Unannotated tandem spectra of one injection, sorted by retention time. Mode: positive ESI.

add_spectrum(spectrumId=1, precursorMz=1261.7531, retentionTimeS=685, mass_to_charge=[126.0548, 138.0546, 144.0628, 168.0667, 186.0757, 187.0787, 204.0854, 205.0854, 206.1099, 222.0913, 283.0234, 366.1395, 366.6903, 367.1417, 368.1478, 528.1891, 554.5146, 555.5148, 572.5200, 641.8735, 732.3369, 1144.3942], RelativeIntensity=[4, 13, 5, 7, 31, 5, 51, 6, 2, 4, 2, 100, 3, 17, 3, 4, 5, 2, 8, 2, 2, 2])

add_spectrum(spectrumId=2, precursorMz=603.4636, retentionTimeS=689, mass_to_charge=[104.1060, 184.0736, 265.2496, 319.1973, 321.2081, 322.2115, 325.2026, 337.2065, 339.2197, 340.2204, 341.2230, 341.3090, 357.2296, 358.2372, 529.5266, 541.2842, 543.3387, 544.3389, 600.4316, 601.4230], RelativeIntensity=[4, 9, 3, 2, 85, 17, 2, 4, 100, 19, 6, 2, 26, 10, 2, 5, 8, 2, 3, 3])

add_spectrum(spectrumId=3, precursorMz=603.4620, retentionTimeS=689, mass_to_charge=[104.1096, 111.1169, 146.9837, 177.9487, 184.0720, 264.2706, 321.1260, 321.2079, 322.2125, 323.2141, 337.2065, 338.2063, 339.2186, 340.2221, 341.2193, 341.3015, 342.2194, 357.2305, 358.2344, 375.2432, 541.2785, 601.4318], RelativeIntensity=[2, 2, 3, 2, 7, 3, 2, 61, 11, 5, 6, 3, 100, 16, 4, 3, 3, 20, 7, 3, 2, 3])

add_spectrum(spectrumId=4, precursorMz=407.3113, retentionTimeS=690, mass_to_charge=[93.9763, 97.0690, 98.9843, 103.0547, 137.0588, 147.1167, 184.0741, 262.1579, 317.2002, 320.2920, 321.2067, 322.2106, 337.2088, 339.2188, 339.2653, 340.2203, 357.2277, 358.2243, 360.3228, 361.3235, 391.3169, 407.3127], RelativeIntensity=[5, 6, 5, 5, 5, 5, 9, 5, 6, 5, 69, 26, 5, 100, 8, 22, 19, 7, 11, 10, 5, 28])

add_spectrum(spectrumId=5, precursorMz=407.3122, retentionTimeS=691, mass_to_charge=[102.0511, 125.0021, 135.1147, 149.1356, 182.1299, 192.1316, 212.1303, 215.1498, 237.1102, 264.2708, 293.0136, 321.2073, 322.2056, 337.2058, 339.2198, 340.2189, 341.2224, 357.2293, 358.2450, 360.3172, 375.2533, 407.3132], RelativeIntensity=[7, 9, 8, 10, 6, 7, 7, 6, 6, 13, 6, 77, 7, 7, 100, 21, 10, 28, 7, 8, 7, 20])

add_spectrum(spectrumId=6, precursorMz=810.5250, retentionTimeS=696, mass_to_charge=[146.9809, 184.0727, 185.0764, 605.5419, 625.5224, 626.5229, 626.5912, 627.4578, 627.5295, 628.4628, 628.5380, 629.4761, 629.5629, 630.4720, 749.5124, 750.5714, 751.4444, 752.4525, 753.4662, 754.4661, 808.5681, 810.5264], RelativeIntensity=[16, 100, 8, 5, 4, 4, 5, 21, 9, 10, 4, 7, 3, 3, 4, 3, 18, 5, 8, 3, 3, 13])

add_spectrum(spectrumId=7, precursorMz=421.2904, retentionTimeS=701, mass_to_charge=[95.0853, 123.0430, 147.1136, 154.9431, 184.0721, 187.0034, 222.1748, 226.0660, 252.1219, 259.1285, 275.2660, 313.2052, 321.2301, 333.2497, 340.1859, 341.1961, 343.1909, 353.2111, 365.2348, 382.1671, 403.1059, 421.2887], RelativeIntensity=[13, 11, 11, 11, 11, 17, 13, 12, 14, 11, 13, 22, 11, 12, 12, 11, 12, 11, 12, 11, 12, 100])

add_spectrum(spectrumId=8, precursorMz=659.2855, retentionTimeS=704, mass_to_charge=[139.0568, 167.0290, 170.9668, 180.0519, 182.0416, 184.0744, 186.0727, 214.0714, 275.0976, 277.1414, 337.2061, 349.2639, 354.2417, 365.2360, 382.1710, 397.3367, 462.2371, 522.4935, 543.0728, 571.2143, 657.5130, 659.2842], RelativeIntensity=[4, 5, 5, 4, 4, 4, 4, 4, 5, 4, 5, 4, 6, 6, 5, 4, 4, 5, 4, 4, 4, 100])

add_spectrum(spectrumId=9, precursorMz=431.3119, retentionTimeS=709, mass_to_charge=[98.9844, 107.0859, 121.0994, 135.0794, 146.0244, 149.0970, 152.0900, 216.1378, 223.0983, 229.1917, 327.2483, 338.2028, 345.2708, 375.2132, 377.2263, 378.2187, 381.0706, 404.3133, 415.3770, 417.2897, 428.3511, 431.3120], RelativeIntensity=[9, 14, 9, 8, 13, 15, 10, 12, 8, 10, 9, 8, 10, 9, 13, 15, 8, 8, 9, 9, 8, 100])

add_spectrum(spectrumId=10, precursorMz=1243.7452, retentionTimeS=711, mass_to_charge=[126.0524, 138.0553, 168.0628, 186.0764, 187.0765, 204.0862, 205.0895, 206.0938, 264.2667, 282.2779, 366.1396, 367.1430, 368.1429, 506.4878, 518.4953, 519.4895, 528.1818, 536.4957, 537.5068, 556.5436, 698.5775, 1226.7114], RelativeIntensity=[7, 8, 5, 35, 7, 56, 7, 4, 10, 5, 100, 23, 5, 3, 4, 3, 3, 7, 3, 4, 4, 4])

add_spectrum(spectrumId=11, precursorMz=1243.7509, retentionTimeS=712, mass_to_charge=[126.0566, 127.0377, 144.0637, 168.0658, 186.0760, 187.0798, 204.0854, 205.0895, 360.1233, 366.1388, 367.1407, 368.1458, 512.0783, 518.4885, 528.1950, 536.4965, 537.5045, 538.5136, 662.3191, 860.6052, 1063.6646, 1225.7186], RelativeIntensity=[4, 3, 8, 8, 32, 4, 74, 7, 3, 100, 19, 4, 3, 5, 3, 11, 7, 4, 3, 3, 3, 3])

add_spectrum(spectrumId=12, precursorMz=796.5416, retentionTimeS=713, mass_to_charge=[146.9800, 149.1298, 184.0717, 185.0762, 195.0016, 262.2616, 264.2605, 308.2935, 453.2882, 495.2711, 520.5069, 534.4924, 538.5129, 539.5205, 607.5404, 611.4419, 613.4770, 614.4818, 737.4667, 737.5309, 794.5235, 796.5360], RelativeIntensity=[7, 5, 100, 7, 5, 5, 5, 5, 4, 4, 4, 5, 39, 14, 5, 4, 9, 7, 10, 6, 8, 16])

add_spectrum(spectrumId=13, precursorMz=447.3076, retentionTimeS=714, mass_to_charge=[91.9559, 105.0669, 122.9150, 124.9956, 136.9213, 136.9350, 137.0606, 138.0565, 146.0832, 172.9555, 198.9627, 210.9612, 214.9605, 265.2773, 282.2673, 337.1980, 418.3344, 426.3067, 427.7803, 430.3308, 445.2338, 447.3076], RelativeIntensity=[10, 10, 10, 10, 11, 11, 19, 11, 10, 10, 11, 11, 10, 10, 12, 10, 13, 10, 11, 11, 11, 100])

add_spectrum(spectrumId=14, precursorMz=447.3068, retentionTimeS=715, mass_to_charge=[107.0839, 125.0958, 136.9312, 137.0598, 145.0878, 165.1004, 167.0805, 178.9400, 194.9338, 203.0357, 206.1214, 214.9634, 241.1179, 263.1617, 269.2206, 271.1999, 282.0266, 309.2482, 333.2364, 339.2101, 429.3777, 447.3075], RelativeIntensity=[6, 6, 6, 10, 7, 7, 7, 8, 7, 6, 6, 7, 6, 6, 6, 7, 7, 7, 7, 6, 7, 100])

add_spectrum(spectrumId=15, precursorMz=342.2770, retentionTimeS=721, mass_to_charge=[98.9825, 124.9701, 124.9993, 136.9279, 139.0004, 143.0180, 147.0880, 159.1128, 184.0723, 203.1320, 226.1348, 262.2547, 263.2512, 264.2620, 289.1398, 321.2194, 331.2193, 334.2579, 339.2147, 340.2189, 340.2740, 340.3889], RelativeIntensity=[12, 12, 10, 22, 12, 24, 13, 11, 100, 13, 13, 40, 16, 13, 14, 12, 12, 13, 14, 18, 13, 20])

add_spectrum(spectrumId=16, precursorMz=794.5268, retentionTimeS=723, mass_to_charge=[121.0975, 146.9802, 184.0729, 185.0750, 361.2386, 361.7583, 370.2536, 370.7536, 441.3346, 538.5208, 605.5416, 606.5511, 611.4628, 612.4667, 613.4799, 614.4850, 735.4521, 736.4551, 737.4682, 737.5455, 738.4696, 794.5280], RelativeIntensity=[7, 13, 100, 7, 7, 6, 22, 11, 6, 15, 7, 20, 96, 37, 39, 17, 92, 32, 39, 6, 11, 46])

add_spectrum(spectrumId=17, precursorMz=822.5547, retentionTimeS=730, mass_to_charge=[124.9991, 146.9807, 184.0732, 185.0764, 186.0725, 636.4648, 637.4775, 638.4832, 639.4940, 640.4957, 641.5130, 760.4670, 761.4702, 762.4649, 763.4788, 764.4832, 764.5630, 765.5765, 804.5434, 806.5586, 820.5441, 822.5577], RelativeIntensity=[4, 10, 100, 9, 5, 5, 39, 19, 24, 8, 7, 5, 26, 13, 14, 5, 5, 10, 6, 5, 24, 16])

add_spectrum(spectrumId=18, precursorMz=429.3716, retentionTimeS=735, mass_to_charge=[115.0549, 119.0860, 134.0958, 135.1141, 138.8854, 145.1040, 146.0542, 165.0915, 173.1352, 184.0731, 203.1570, 216.1496, 219.1385, 348.1759, 349.2359, 350.2397, 367.2510, 393.3466, 411.3545, 412.3656, 427.3110, 429.3688], RelativeIntensity=[12, 16, 13, 17, 13, 27, 13, 24, 12, 19, 14, 15, 21, 12, 13, 18, 17, 16, 33, 14, 12, 100])

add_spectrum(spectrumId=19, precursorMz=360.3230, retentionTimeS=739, mass_to_charge=[98.9825, 119.0014, 121.0947, 124.9998, 135.1211, 153.9685, 166.0690, 176.9911, 183.1333, 184.0713, 185.0262, 185.0768, 223.1013, 227.0905, 262.2551, 264.2658, 265.2719, 281.1548, 295.1949, 295.2325, 322.2260, 360.3228], RelativeIntensity=[10, 9, 7, 10, 10, 9, 9, 9, 8, 100, 8, 8, 9, 8, 14, 47, 9, 8, 8, 9, 8, 36])

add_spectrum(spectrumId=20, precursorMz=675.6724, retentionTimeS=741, mass_to_charge=[109.1006, 114.0917, 121.0997, 128.1082, 142.1228, 149.1325, 163.1468, 170.1525, 184.0729, 184.1684, 198.1850, 205.1943, 226.2153, 233.2213, 240.2318, 265.2541, 303.3023, 304.3055, 321.3136, 322.3177, 338.3393, 339.3449], RelativeIntensity=[5, 4, 8, 5, 5, 4, 9, 5, 30, 4, 4, 4, 4, 4, 5, 4, 17, 5, 27, 6, 100, 23])

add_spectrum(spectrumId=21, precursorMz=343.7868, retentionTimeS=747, mass_to_charge=[58.0453, 58.0848, 98.9863, 104.1069, 109.1017, 113.0402, 124.9578, 125.0007, 157.1757, 166.0614, 183.1092, 184.0724, 185.0793, 194.1888, 222.2193, 234.1019, 250.2551, 256.2600, 257.2657, 263.3134, 264.2678, 265.2688], RelativeIntensity=[3, 3, 3, 3, 3, 3, 3, 12, 3, 4, 3, 100, 10, 3, 3, 3, 4, 10, 3, 3, 79, 21])

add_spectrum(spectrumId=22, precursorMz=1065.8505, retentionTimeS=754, mass_to_charge=[124.9999, 184.0731, 185.0764, 542.4899, 543.4941, 666.4821, 667.4861, 668.4894, 703.5746, 704.5742, 705.5903, 725.5549, 726.5586, 727.5533], RelativeIntensity=[2, 100, 8, 9, 4, 20, 11, 3, 21, 13, 3, 42, 17, 4])

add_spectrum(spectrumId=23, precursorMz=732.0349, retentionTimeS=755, mass_to_charge=[124.9997, 184.0732, 185.0757, 264.2668, 272.2564, 282.2778, 300.2903, 339.2927, 521.2631, 536.4974, 554.5117, 555.5141, 572.5248, 573.5237], RelativeIntensity=[2, 100, 8, 5, 3, 12, 3, 2, 5, 3, 18, 5, 9, 2])

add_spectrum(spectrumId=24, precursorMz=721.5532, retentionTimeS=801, mass_to_charge=[107.0862, 121.1018, 124.9992, 184.0731, 185.0762, 197.1166, 201.1625, 203.1772, 266.2842, 269.2242, 279.2661, 359.2580, 361.2710, 362.2752, 364.2606, 365.2622, 577.5064, 583.5115, 718.5662, 721.5564], RelativeIntensity=[3, 3, 3, 100, 11, 2, 3, 3, 4, 2, 5, 3, 27, 5, 8, 2, 7, 4, 2, 2])

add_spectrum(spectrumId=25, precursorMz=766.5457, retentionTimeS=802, mass_to_charge=[124.9997, 184.0732, 185.0759, 186.0769, 203.1781, 339.2882, 340.2927, 341.3021, 623.4993, 624.5023, 625.5181, 626.5217, 627.5265], RelativeIntensity=[2, 100, 5, 2, 3, 7, 2, 5, 8, 3, 37, 17, 6])

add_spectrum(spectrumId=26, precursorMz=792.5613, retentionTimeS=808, mass_to_charge=[124.9992, 184.0733, 185.0759, 651.5325, 652.5352, 653.5377], RelativeIntensity=[3, 100, 4, 29, 11, 3])

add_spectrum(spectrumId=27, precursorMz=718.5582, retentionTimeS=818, mass_to_charge=[109.1005, 137.1298, 184.0726, 185.0726, 239.2358, 263.2314, 265.2531, 313.2764, 339.2855, 575.5014, 576.5075, 577.5167, 578.5156, 579.5221, 716.5677, 718.5662], RelativeIntensity=[2, 2, 100, 5, 3, 2, 2, 3, 2, 26, 14, 31, 12, 3, 3, 5])

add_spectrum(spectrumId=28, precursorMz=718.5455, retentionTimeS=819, mass_to_charge=[95.0873, 97.1034, 109.0957, 121.1038, 125.0005, 133.1018, 165.1595, 184.0735, 185.0741, 186.0762, 239.2413, 263.2359, 265.2452, 308.2964, 315.2802, 339.2794, 454.2895, 575.5014, 576.5098, 577.5162, 578.5193, 579.5247], RelativeIntensity=[3, 3, 3, 3, 3, 4, 3, 100, 9, 4, 4, 4, 4, 3, 3, 4, 3, 49, 19, 60, 21, 5])

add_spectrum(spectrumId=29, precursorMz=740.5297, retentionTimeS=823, mass_to_charge=[125.0033, 184.0730, 185.0754, 186.0780, 306.2783, 307.2711, 341.3018, 361.2779, 502.3232, 599.5035, 600.5043, 601.5165, 602.5212, 603.5319], RelativeIntensity=[3, 100, 5, 4, 2, 2, 2, 3, 3, 3, 5, 14, 3, 26])

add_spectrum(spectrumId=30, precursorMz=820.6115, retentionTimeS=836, mass_to_charge=[97.0633, 125.0011, 184.0732, 185.0708, 186.0787, 264.2571, 265.2513, 282.2761, 296.2902, 300.2878, 318.3082, 341.2916, 604.5551, 634.6182, 639.6118, 656.6241, 657.6168, 678.5583, 679.5757, 818.5720, 818.6194, 820.6158], RelativeIntensity=[5, 5, 100, 4, 5, 4, 5, 9, 4, 4, 5, 4, 5, 4, 8, 6, 7, 10, 4, 5, 5, 11])

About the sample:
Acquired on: maXis
Preparation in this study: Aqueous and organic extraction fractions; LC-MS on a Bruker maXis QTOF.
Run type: pooled QC
Study: Mouse dataset
